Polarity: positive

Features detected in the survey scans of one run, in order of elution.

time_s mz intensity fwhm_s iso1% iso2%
5 116.956 5.5e1 10 - -
6 147.941 7.6e1 4 - -
6 386.846 4.7e1 5 - -
7 149.934 5.1e1 8 - -
9 149.938 5.7e1 8 - -
9 384.836 5.2e1 4 - -
14 147.942 9.5e1 5 - -
15 380.839 6.4e1 18 - -
16 382.842 6.3e1 13 - -
16 116.954 6.1e1 31 - -
17 125.967 6.2e1 28 - -
18 383.842 5.4e1 18 - -
19 149.935 5.6e1 24 - -
20 385.838 4.6e1 5 - -
21 130.968 6.0e1 23 - -
22 182.965 1.3e2 34 - -
22 281.051 5.5e1 16 - -
23 382.839 7.5e1 8 - -
23 185.989 4.3e1 22 - -
24 380.842 5.7e1 11 - -
26 297.082 8.5e1 20 - -
26 383.843 6.0e1 5 - -
29 382.842 5.3e1 6 - -
29 130.967 5.0e1 17 - -
30 385.838 4.4e1 9 - -
30 116.956 6.1e1 7 - -
30 281.050 5.0e1 5 - -
30 144.965 4.4e1 29 - -
31 380.843 5.7e1 12 - -
32 186.978 1.9e2 9 - -
32 384.845 5.6e1 11 - -
33 185.988 4.3e1 10 - -
35 113.965 8.3e1 10 - -
35 147.934 5.9e1 6 - -
37 297.084 7.1e1 18 - -
37 384.839 5.4e1 9 - -
38 281.055 5.2e1 6 - -
38 380.846 5.1e1 5 - -
38 386.844 4.3e1 5 - -
39 103.965 4.5e1 5 - -
